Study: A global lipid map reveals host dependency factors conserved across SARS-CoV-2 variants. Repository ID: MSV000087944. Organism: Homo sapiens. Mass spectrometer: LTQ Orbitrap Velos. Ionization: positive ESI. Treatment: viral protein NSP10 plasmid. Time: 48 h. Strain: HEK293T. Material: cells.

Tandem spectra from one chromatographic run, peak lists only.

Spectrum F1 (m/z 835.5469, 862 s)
intense: 266.0048 | moderate: 168.0274 570.5496 | faint: 120.9666 592.5292

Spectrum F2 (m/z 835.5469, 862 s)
intense: 266.0125 570.5912 | moderate: 690.5714 | faint: 592.6106 689.6198 737.6939 747.5739

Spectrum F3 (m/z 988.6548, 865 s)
intense: 635.1246 | moderate: 469.1644 525.2794 581.3298 634.0875 690.4041 691.3359 747.1311 | faint: 563.2400 633.1433 637.4694 689.2871 746.0173 903.4684

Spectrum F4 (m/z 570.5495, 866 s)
intense: 272.2982 | moderate: 135.1077 225.2203 254.1673 371.2220 496.5796 553.4094 | faint: 123.1324 207.2028 283.2147 328.3954 488.2408 512.4239 552.2041

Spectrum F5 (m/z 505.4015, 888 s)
intense: 347.7384 487.4214 488.3620 496.9333 | moderate: 285.2750 323.0252 329.2842 341.4094 350.4207 371.2577 375.3228 385.3036 422.9840 433.7221

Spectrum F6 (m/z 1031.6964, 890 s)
intense: 971.2311 1013.5817 | moderate: 214.1601 310.2076 361.2733 406.3129 523.1954 565.2654 737.6890 913.1843 946.6480 950.1906 955.3173 971.9366

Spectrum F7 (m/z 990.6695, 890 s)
intense: 637.2434 693.2009 | moderate: 471.2380 527.3074 583.3840 636.3022 692.2188 748.7607 749.4325 | faint: 563.3396 635.2440 639.5179 695.6336 731.4495

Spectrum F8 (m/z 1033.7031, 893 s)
intense: 951.5164 973.4689 | moderate: 467.1714 537.5220 600.1289 606.2682 805.6146 853.5191 892.6987 913.3359 970.6730 975.0228 975.8978 1016.7866

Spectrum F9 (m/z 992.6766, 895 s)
intense: 637.2254 638.2691 639.2809 694.2151 695.1660 | moderate: 471.3111 472.2956 528.3961 529.4314 584.4284 585.4993 693.2512 749.5038 751.2700

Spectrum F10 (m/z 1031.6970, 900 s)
intense: 903.6263 949.5429 971.6544 993.4293 1014.5859 | moderate: 661.4586 714.1620 779.6002 879.5206 881.7944 901.6117 950.6749 981.1412 985.4160

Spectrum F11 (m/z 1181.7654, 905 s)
intense: 589.1462 903.7029 983.3978 1068.9661 1121.6611 1162.8053 | moderate: 309.0722 848.4804 925.6375 1063.8629 1065.6157 1122.5927 1123.9487 1125.1663

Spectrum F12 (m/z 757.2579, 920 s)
intense: 207.9322 697.4356 | moderate: 445.3271 549.5038 550.5095 572.6146 615.5549 616.4758 658.5278 669.6436 698.5417 739.4892 | faint: 571.5458 670.5548

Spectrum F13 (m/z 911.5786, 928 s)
intense: 651.6787 | moderate: 648.6216 649.7073 650.6398 826.5671 829.5472 853.5954 | faint: 325.2598 568.4261 751.3436 791.6870 794.3003 799.4565 827.4423

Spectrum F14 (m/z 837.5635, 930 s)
intense: 652.6018 | moderate: 651.6681 777.3387 | faint: 385.3087 481.3557 507.4132 537.5162 556.1775 573.5269 650.8203 736.6594 750.6793 778.7399 806.3918

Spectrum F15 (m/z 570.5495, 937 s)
intense: 225.1611 272.3247 | moderate: 135.0671 328.3894 496.6073 | faint: 121.1627 123.1037 137.0979 153.1311 158.2008 163.1680 223.1875 552.8630 553.6059

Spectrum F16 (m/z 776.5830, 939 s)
intense: 522.3105 | moderate: 183.9943 504.3340 | faint: 717.5126 758.6199

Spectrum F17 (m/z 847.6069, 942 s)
intense: 459.3561 509.3892 829.7280 | moderate: 222.1297 283.0732 506.3586 604.7183 662.8110 735.6534 746.7626 760.5940 765.7043 788.9133 789.6763

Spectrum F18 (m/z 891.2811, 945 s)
intense: 283.0204 745.4780 746.4818 | moderate: 286.9932 302.9662 320.9698 463.2206 464.2270 609.5282 631.5123 649.5200 | faint: 142.9494 401.2457 816.4839

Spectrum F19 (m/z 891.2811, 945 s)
intense: 745.5139 | moderate: 282.9417 609.5975 631.5035 746.5150 | faint: 302.8872 649.5096

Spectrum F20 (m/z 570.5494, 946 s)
intense: 225.2200 | moderate: 121.0841 123.1512 135.1150 149.1681 254.3152 328.3371 496.6077 | faint: 125.1629 137.1175 153.1600 163.1192 207.2205 514.6864

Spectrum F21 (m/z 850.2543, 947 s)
intense: 355.0715 | moderate: 184.0742 223.0650 225.0428 281.0517 285.0096 299.0626 341.0175 359.0291 429.0904 | faint: 149.0455 167.0561 221.0844 371.0991

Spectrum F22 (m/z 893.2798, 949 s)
intense: 610.5813 632.6669 | moderate: 266.1138 283.0538 284.1469 509.5031 609.6786 611.5650 628.7913 633.5935 649.6962 650.7021 746.5684 747.4649

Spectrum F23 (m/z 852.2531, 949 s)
intense: 283.0158 | moderate: 570.6053 592.5640 817.1882 | faint: 355.0346 357.0850 610.4768 816.0695

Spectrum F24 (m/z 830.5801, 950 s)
intense: 743.4872 | moderate: 570.6191 571.6299 645.5199 771.5970 772.6512 812.6709 | faint: 565.4973 744.3766 745.6296 770.8997 780.7524 794.4535 813.5894

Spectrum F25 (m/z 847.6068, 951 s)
intense: 283.0670 284.0453 459.3631 462.4119 509.3953 746.7347 789.5750 829.6002 | moderate: 222.0458 314.2888 507.4338 565.5328 648.7247 788.6202

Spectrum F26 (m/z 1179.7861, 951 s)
intense: 874.6248 896.3232 1043.0378 1160.7317 | moderate: 529.3414 540.4452 576.6575 729.2986 803.8260 821.9469 914.5543 952.1769 1119.8820 1123.1683

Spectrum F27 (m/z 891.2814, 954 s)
intense: 283.0202 | moderate: 302.9652 609.5206 631.5104 745.4781 746.4879 | faint: 226.0664 247.0594 265.0099 401.2471 443.8861 649.5200 723.6056

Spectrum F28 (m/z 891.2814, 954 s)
intense: 609.5825 631.5962 745.6926 | moderate: 283.0208 649.6385 746.6882 | faint: 303.0068 545.2727 581.4272 592.3343 608.9130 803.8716 816.7627 817.9068

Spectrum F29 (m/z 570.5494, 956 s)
intense: 272.3095 | moderate: 135.0418 225.2026 254.2545 496.5233 | faint: 121.1167 123.1271 125.1260 137.0701 149.0686 151.1934 207.2397 328.3647 553.4961

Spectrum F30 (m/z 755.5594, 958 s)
intense: 184.0740 570.5493 | moderate: 185.0773 | faint: 95.0860 225.2226 272.2979 299.2591 346.3338 359.3301

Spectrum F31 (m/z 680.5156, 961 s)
intense: 184.0740 | moderate: 185.0777 186.0783

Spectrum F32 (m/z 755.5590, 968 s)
intense: 184.0741 | moderate: 185.0779 570.5491 | faint: 272.2981 514.4613 638.4556 697.5322 755.5699

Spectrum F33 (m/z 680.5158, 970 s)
intense: 184.0741 | moderate: 185.0777 186.0785

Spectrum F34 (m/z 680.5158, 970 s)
intense: 184.0745 | moderate: 185.0758 186.0566

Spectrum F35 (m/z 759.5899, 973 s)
intense: 700.6397 701.6458 | moderate: 195.0039 281.0588 282.2272 339.3165 430.2233 433.2635 447.3286 618.5818 684.6103 728.3799 | faint: 699.8895 741.7949

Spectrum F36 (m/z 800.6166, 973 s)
intense: 146.9825 460.2535 617.4547 712.4910 713.4957 | moderate: 184.0740 340.2958 341.2981 459.2512 461.2565 470.2703 595.4727 741.4543 | faint: 339.2913

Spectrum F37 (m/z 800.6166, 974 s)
intense: 712.5731 741.5325 | moderate: 459.3101 460.2603 461.3046 617.5076 713.5698 740.6979 | faint: 231.0444 462.3558 570.6735 601.5714 781.6151

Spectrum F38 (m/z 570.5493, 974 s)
intense: 225.1608 | moderate: 121.1080 122.9837 135.1519 149.0736 150.9993 207.1412 254.2657 271.3356 328.3701 496.5150 | faint: 137.1489 163.1678 514.5839

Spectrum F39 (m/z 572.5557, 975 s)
intense: 225.1971 272.3167 273.2907 | moderate: 135.1325 149.1047 226.1998 254.2476 255.2979 497.5931 | faint: 121.0385 123.0431 136.0696 137.1621 328.3150

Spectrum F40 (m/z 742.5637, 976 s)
intense: 184.1482 683.5389 | moderate: 570.7562 618.6962 724.7224 | faint: 154.9949 476.3573 535.7426 559.5182 571.7480 601.6537 605.3920 606.6873 666.5345

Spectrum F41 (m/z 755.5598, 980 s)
intense: 184.0741 | moderate: 185.0777 570.5487

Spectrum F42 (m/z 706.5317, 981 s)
intense: 184.0741 | moderate: 185.0777 186.0785

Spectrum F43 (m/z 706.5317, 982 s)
intense: 184.0356 | moderate: 185.0819 186.0613

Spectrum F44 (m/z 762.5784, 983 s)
intense: 621.5840 | moderate: 184.0625 476.2896 550.3607 563.5778 577.6179 704.6691 762.5740 | faint: 450.3761 576.2336 583.9330 703.5660 719.5161 744.4954

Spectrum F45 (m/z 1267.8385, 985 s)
intense: 1193.6084 1211.9564 | moderate: 726.8402 819.6925 826.8604 873.5489 929.4590 1040.9659 1153.8323 1192.0844 1208.3812 1209.8740 1211.0150 1237.2312

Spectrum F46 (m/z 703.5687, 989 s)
intense: 184.0711 | moderate: 185.1188 186.1345 685.7097

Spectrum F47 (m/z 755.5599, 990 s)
intense: 184.0741 | moderate: 185.0774 570.5493

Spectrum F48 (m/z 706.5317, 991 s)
intense: 184.0742 | moderate: 185.0778 186.0787

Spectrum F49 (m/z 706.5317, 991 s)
intense: 184.0401 | moderate: 185.0317 186.0956

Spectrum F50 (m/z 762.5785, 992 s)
intense: 184.0742 | moderate: 621.4922 | faint: 110.0186 188.1203 205.0340 323.9847 337.2754 415.0605 433.9421 458.2815 469.3614 480.7283 502.0994 579.4941

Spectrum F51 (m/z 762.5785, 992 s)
intense: 621.4966 | moderate: 184.0341 577.6779 | faint: 703.5477 704.5734 732.2350

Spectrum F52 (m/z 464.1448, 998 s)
intense: 222.2225 | moderate: 210.2221 240.2334 | faint: 236.2382 264.2691 361.0267

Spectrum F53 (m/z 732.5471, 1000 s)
intense: 184.0031 | moderate: 185.0055 186.0276

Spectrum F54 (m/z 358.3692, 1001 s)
intense: 340.3402 358.3670 | moderate: 145.1613 268.2563 284.2738 | faint: 87.9920 115.0293 130.0982 229.9290 266.3282 269.0487 281.1485 287.1270 297.3573

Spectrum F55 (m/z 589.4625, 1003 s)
intense: 313.3141 531.5403 | moderate: 327.2997 339.4081 | faint: 135.0447 147.1072 325.3712 529.8040 571.5485

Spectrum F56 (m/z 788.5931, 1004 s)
intense: 184.0742 | moderate: 185.0782 | faint: 143.8479 217.2234 219.1761 230.9868 278.8668 348.9052 451.2282 454.8875 476.3196 499.1981 512.4509 561.8180

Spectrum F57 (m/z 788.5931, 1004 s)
intense: 603.6022 730.5818 | moderate: 184.0391 577.5852 589.4838 601.6317 602.6919 647.6409 728.5393 729.5916 756.6865 769.7926 770.7798 | faint: 450.4367

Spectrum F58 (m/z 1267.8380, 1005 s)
intense: 1041.6013 1153.8347 | moderate: 670.5013 752.6990 843.8200 929.4642 985.4012 1096.7987 1097.6696 1155.6238 1213.5754 1229.9906 | faint: 1081.7566 1249.5233

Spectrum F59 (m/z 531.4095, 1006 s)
intense: 345.2797 | moderate: 273.2223 291.2387 513.4334 | faint: 111.1119 123.0038 167.1524 185.2186

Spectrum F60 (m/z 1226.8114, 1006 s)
intense: 1097.6017 1153.6202 | moderate: 1041.5651 1152.2866 | faint: 931.6915 985.6328 1096.2565 1154.5007

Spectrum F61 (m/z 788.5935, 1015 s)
intense: 184.0740 | faint: 99.9779 123.0129 125.0000 132.8627 191.7877 268.0436 482.1618 489.7001 530.5938 610.8157

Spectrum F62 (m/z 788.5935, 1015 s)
intense: 603.5979 730.5350 | moderate: 184.0621 589.6628 647.4019 706.4664 729.5668 745.4080 770.6730 771.5504 | faint: 577.4964 602.5409 610.5548 728.5656

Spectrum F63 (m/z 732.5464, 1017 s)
intense: 184.0454 | moderate: 185.0302 186.0580

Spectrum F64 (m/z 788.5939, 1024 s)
intense: 603.7233 647.6765 730.6456 | moderate: 184.1388 603.0704 | faint: 367.1854 457.3111 521.3654 524.3834 605.7321 729.2025 732.6981 745.6682 771.0896

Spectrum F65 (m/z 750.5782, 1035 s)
intense: 609.6318 692.6116 | moderate: 183.9980 392.3440 691.6227 | faint: 325.1671 359.0643 535.9028 565.3929 566.3127 577.6453 608.7395 662.6433 732.5057

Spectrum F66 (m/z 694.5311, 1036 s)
intense: 184.0741 | moderate: 185.0777 186.0786

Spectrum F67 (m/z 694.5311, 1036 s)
intense: 184.0592 | moderate: 185.0762 186.0754

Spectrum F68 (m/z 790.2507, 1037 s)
intense: 503.1122 604.6279 | moderate: 281.0695 341.0922 355.1858 371.1633 429.0901 445.1122 519.1903 603.6349 605.5640 740.9544 755.1463 | faint: 184.0776

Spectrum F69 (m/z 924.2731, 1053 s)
intense: 355.0897 564.9916 664.6520 | moderate: 445.7311 583.1280 601.3450 641.6021 642.8073 663.5683 837.4321 856.6144 864.4758 873.1387 906.4844

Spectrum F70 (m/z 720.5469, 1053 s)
intense: 184.0740 | moderate: 185.0777 186.0784 720.5454

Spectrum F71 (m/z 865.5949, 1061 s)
intense: 680.6567 | moderate: 679.9553 780.7148 | faint: 605.5057 741.6801 761.8137 764.5417 778.5228 804.7249 805.7720 806.7061

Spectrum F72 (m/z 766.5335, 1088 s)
intense: 707.7543 | moderate: 583.5583 624.6325 625.5510 | faint: 623.5466 706.8711

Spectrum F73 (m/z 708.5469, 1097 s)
intense: 184.0740 | moderate: 185.0775 186.0783

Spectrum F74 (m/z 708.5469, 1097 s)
intense: 184.0275 | moderate: 185.0288 186.0268

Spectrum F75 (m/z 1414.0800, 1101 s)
intense: 706.6338 707.6003 708.5959 | moderate: 721.6464 | faint: 705.9487 720.6299 722.6410 890.7253 891.6919 1355.1062

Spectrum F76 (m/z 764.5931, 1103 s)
intense: 623.5387 | moderate: 184.0168 706.6920 746.7031 | faint: 578.5106 579.6839

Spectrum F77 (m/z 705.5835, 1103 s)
intense: 184.0742 | moderate: 185.0778 186.0784

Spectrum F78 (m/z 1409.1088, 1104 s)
intense: 703.6136 706.5768 889.6697 | moderate: 720.6559 889.0101 | faint: 702.7683 704.6622 705.7659 717.6140

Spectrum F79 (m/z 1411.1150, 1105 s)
intense: 704.6802 707.6205 708.6221 889.6184 890.7212 891.7228 | moderate: 703.6675 705.6895 706.6615 | faint: 686.7954 718.2524 721.6368 722.6959 888.3322

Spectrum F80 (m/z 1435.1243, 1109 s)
intense: 703.5172 704.5784 732.4982 733.5223 915.5232 916.6178 | faint: 686.6461 717.5773 746.6383 747.6404 836.7168 1377.1709

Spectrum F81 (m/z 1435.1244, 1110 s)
intense: 703.5944 732.5773 915.6154 | faint: 717.6434 746.6067

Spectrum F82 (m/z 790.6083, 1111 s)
intense: 605.5620 649.5738 732.5744 | moderate: 184.0214 262.2848 591.5695 610.5541 | faint: 603.7090 604.6264 628.6896 747.6346

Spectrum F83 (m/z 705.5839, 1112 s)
intense: 184.0740 | moderate: 185.0777 186.0785

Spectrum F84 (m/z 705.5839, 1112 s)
intense: 184.0704 | moderate: 185.0841 186.1219 687.6348

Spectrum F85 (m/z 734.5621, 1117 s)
intense: 184.0505 | moderate: 185.0561 186.0819

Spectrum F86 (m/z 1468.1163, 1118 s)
intense: 184.0742 | moderate: 185.0779 186.0789 | faint: 125.0003

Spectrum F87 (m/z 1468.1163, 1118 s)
intense: 733.6139 734.5850 735.5756 | moderate: 732.6027 736.5747 747.6892 748.5811 | faint: 749.5626 916.7292 917.7313 918.7261 1409.2491

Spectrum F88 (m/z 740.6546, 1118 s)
intense: 184.0321 | moderate: 185.0381 186.0664 599.6394 722.5980

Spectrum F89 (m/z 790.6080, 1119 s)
intense: 732.5824 | moderate: 184.0676 649.6708 | faint: 524.5421 591.6620 605.6765

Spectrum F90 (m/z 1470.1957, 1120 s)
intense: 732.6008 733.5833 738.6929 739.6542 915.6459 916.6118 | moderate: 747.5414 | faint: 731.7307 737.6006 746.5764 752.7582 914.5519 1412.2585

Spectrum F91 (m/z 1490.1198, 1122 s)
intense: 732.5981 758.5836 | moderate: 746.5992 772.6569 | faint: 915.6705 941.7336 1431.3604
